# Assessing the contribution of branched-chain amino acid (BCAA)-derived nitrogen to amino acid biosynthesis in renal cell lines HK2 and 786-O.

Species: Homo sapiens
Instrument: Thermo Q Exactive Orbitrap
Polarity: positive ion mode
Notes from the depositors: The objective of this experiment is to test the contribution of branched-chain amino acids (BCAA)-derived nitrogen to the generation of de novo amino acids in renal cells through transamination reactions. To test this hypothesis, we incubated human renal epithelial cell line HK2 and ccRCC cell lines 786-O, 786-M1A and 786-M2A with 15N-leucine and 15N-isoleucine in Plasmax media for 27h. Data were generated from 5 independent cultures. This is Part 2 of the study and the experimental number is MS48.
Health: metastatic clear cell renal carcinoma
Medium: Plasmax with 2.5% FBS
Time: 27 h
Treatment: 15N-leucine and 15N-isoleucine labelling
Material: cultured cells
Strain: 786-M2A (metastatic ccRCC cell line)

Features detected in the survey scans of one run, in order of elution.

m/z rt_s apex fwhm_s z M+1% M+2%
428.299 92 6.1e5 12 - - -
444.258 92 5.1e5 12 - - -
107.049 92 4.9e5 15 - - -
598.351 92 4.9e5 6 - - -
411.236 92 4.8e5 10 - - -
657.383 92 3.3e5 5 - - -
517.259 92 2.9e5 8 - - -
738.946 92 2.7e5 9 - - -
328.320 92 2.7e5 10 - - -
322.258 92 2.7e5 6 - - -
415.318 92 2.6e5 14 - - -
428.263 92 2.3e5 6 - - -
666.505 92 2.3e5 6 - - -
433.329 92 2.2e5 8 - - -
183.137 92 1.8e5 12 - - -
329.152 93 1.2e6 17 1 23 -
500.320 93 1.0e6 10 1 24 -
440.280 93 9.4e5 12 1 37 48
462.268 93 9.0e5 9 - - -
554.286 93 8.8e5 10 1 31 -
526.291 93 8.7e5 10 - - -
277.179 93 7.7e5 12 - - -
379.247 93 7.4e5 10 - - -
738.444 93 6.6e5 10 - - -
716.433 93 6.5e5 10 2 74 -
421.258 93 6.3e5 13 - - -
443.270 93 5.8e5 9 - - -
339.179 93 5.4e5 10 - - -
528.307 93 5.1e5 8 - - -
613.357 93 5.1e5 8 2 48 -
591.343 93 4.8e5 9 2 50 -
445.242 93 4.7e5 10 - - -
427.231 93 4.7e5 9 - - -
159.065 93 4.6e5 10 - - -
412.268 93 4.4e5 10 - - -
236.112 93 4.2e5 13 - - -
508.302 93 4.0e5 13 - - -
101.059 93 3.8e5 17 - - -
431.093 93 3.8e5 12 - - -
460.273 93 3.8e5 5 - - -
524.334 93 3.5e5 8 - - -
163.111 93 3.4e5 13 - - -
635.371 93 3.2e5 10 2 74 -
648.420 93 3.0e5 6 - - -
325.157 93 3.0e5 23 - - -
249.184 93 3.0e5 17 - - -
439.284 93 2.6e5 9 - - -
622.406 93 2.4e5 9 - - -
532.315 93 2.4e5 7 - - -
344.171 93 2.4e5 15 - - -
280.263 93 2.3e5 8 - - -
588.321 93 2.2e5 5 - - -
223.096 93 1.9e5 5 - - -
163.075 95 1.1e6 10 - - -
736.430 95 1.1e6 10 1 33 -
502.291 95 1.0e6 9 - - -
451.229 95 9.7e5 13 - - -
372.221 95 9.7e5 8 - - -
503.293 95 8.2e5 10 - - -
398.340 95 7.6e5 31 - - -
480.307 95 7.1e5 9 - - -
377.232 95 7.1e5 9 - - -
417.335 95 6.5e5 18 - - -
652.408 95 5.9e5 9 - - -
399.246 95 5.8e5 9 2 42 -
467.224 95 5.6e5 10 - - -
416.248 95 5.4e5 8 - - -
481.279 95 5.1e5 10 2 58 -
569.331 95 5.1e5 9 2 54 -
522.318 95 4.5e5 9 - - -
431.351 95 4.3e5 19 - - -
547.317 95 3.9e5 9 2 77 -
696.436 95 3.8e5 10 - - -
432.257 95 3.7e5 9 - - -
500.269 95 3.7e5 6 - - -
544.295 95 3.7e5 6 - - -
572.332 95 3.5e5 9 - - -
634.405 95 3.4e5 6 - - -
343.132 95 3.2e5 15 - - -
235.153 95 3.2e5 13 - - -
725.555 95 3.1e5 17 - - -
386.201 95 3.0e5 12 - - -
706.383 95 2.9e5 6 - - -
193.101 95 2.8e5 18 - - -
105.033 95 2.5e5 18 - - -
496.302 96 1.2e6 10 2 42 -
474.290 96 1.1e6 9 - - -
508.374 96 1.1e6 12 1 37 -
564.357 96 1.0e6 10 1 30 -
608.386 96 8.9e5 10 - - -
239.127 96 8.8e5 9 - - -
98.984 96 8.5e5 72 - - -
207.158 96 8.4e5 9 - - -
117.070 96 4.6e5 22 - - -
525.305 96 4.6e5 9 2 56 -
506.359 96 4.1e5 10 - - -
426.356 96 3.8e5 10 - - -
209.153 96 3.7e5 15 - - -
456.243 96 3.7e5 6 - - -
459.265 96 3.6e5 10 2 52 -
221.138 96 3.6e5 10 - - -
412.216 96 3.5e5 6 - - -
225.148 96 3.3e5 12 - - -
342.175 96 3.0e5 13 - - -
355.219 96 3.0e5 8 - - -
228.195 96 2.8e5 6 - - -
438.296 96 2.7e5 9 - - -
482.323 96 2.7e5 8 - - -
428.372 96 2.5e5 8 - - -
327.173 96 2.1e5 19 - - -
311.178 97 1.1e6 31 - - -
436.354 97 7.9e5 9 - - -
172.133 97 6.9e5 9 - - -
452.276 97 6.8e5 8 - - -
192.138 97 6.4e5 12 - - -
574.305 97 6.0e5 10 - - -
618.331 97 4.6e5 9 - - -
430.264 97 4.5e5 9 - - -
662.357 97 3.6e5 9 - - -
546.353 97 3.4e5 9 - - -
224.185 97 3.4e5 5 - - -
331.175 97 3.3e5 6 - - -
474.791 97 3.2e5 8 - - -
437.253 97 2.9e5 8 - - -
436.216 97 2.2e5 38 - - -
277.127 99 1.2e6 8 - - -
299.109 99 9.1e5 8 - - -
408.322 99 8.2e5 8 - - -
490.284 99 5.8e5 13 - - -
452.311 99 5.5e5 8 - - -
244.190 99 5.4e5 6 - - -
363.177 99 5.4e5 19 - - -
544.336 99 5.1e5 9 - - -
273.169 99 4.7e5 7 - - -
399.357 99 4.4e5 9 - - -
226.179 99 4.1e5 8 - - -
493.375 99 3.8e5 9 - - -
313.162 99 3.7e5 8 - - -
534.310 99 3.5e5 10 - - -
368.190 99 3.4e5 8 - - -
398.325 99 3.3e5 8 - - -
432.322 99 3.1e5 8 - - -
149.059 99 2.7e5 18 - - -
422.338 99 2.7e5 5 - - -
153.091 99 2.7e5 12 - - -
488.269 99 2.6e5 15 - - -
353.156 99 2.6e5 9 - - -
371.325 100 9.7e5 8 - - -
247.110 100 8.7e5 6 - - -
491.359 100 7.9e5 6 1 23 -
494.323 100 6.6e5 8 - - -
223.117 100 3.2e5 5 - - -
211.132 100 2.3e5 7 - - -
191.127 100 2.1e5 9 - - -
474.253 100 1.7e5 8 - - -
327.200 101 8.3e5 6 - - -
179.127 101 6.4e5 6 - - -
167.106 101 4.3e5 14 - - -
312.181 101 3.7e5 30 - - -
183.101 101 3.6e5 12 - - -
167.154 101 3.1e5 10 - - -
109.101 101 2.5e5 19 - - -
117.091 101 2.4e5 14 - - -
105.070 101 2.1e5 30 - - -
123.080 101 1.8e5 15 - - -
446.258 102 9.2e5 10 - - -
367.195 102 7.0e5 4 - - -
486.253 102 6.9e5 10 - - -
165.112 102 6.7e5 6 - - -
416.336 102 5.8e5 6 - - -
365.276 102 5.1e5 6 - - -
210.169 102 4.4e5 9 - - -
288.289 102 4.0e5 30 - - -
578.336 102 2.6e5 12 - - -
155.106 102 2.5e5 12 - - -
636.342 102 2.4e5 5 - - -
147.114 102 2.2e5 9 - - -
414.320 102 2.2e5 5 - - -
666.388 102 2.0e5 6 - - -
622.362 102 2.0e5 10 - - -
254.157 102 1.5e5 33 - - -
340.195 104 1.1e6 5 - - -
323.169 104 9.0e5 6 - - -
235.117 104 9.0e5 5 - - -
416.211 104 8.1e5 8 - - -
297.153 104 7.5e5 8 - - -
159.047 104 7.1e5 5 - - -
442.227 104 6.7e5 9 - - -
398.201 104 5.8e5 8 - - -
298.149 104 4.0e5 12 - - -
504.263 104 3.8e5 13 - - -
180.101 104 3.5e5 12 - - -
133.086 104 3.1e5 9 - - -
444.242 104 3.1e5 8 - - -
313.175 104 2.8e5 15 - - -
592.315 104 2.6e5 6 - - -
548.289 104 2.5e5 6 - - -
142.122 104 2.5e5 15 - - -
89.059 104 2.3e5 40 - - -
306.180 104 2.2e5 5 - - -
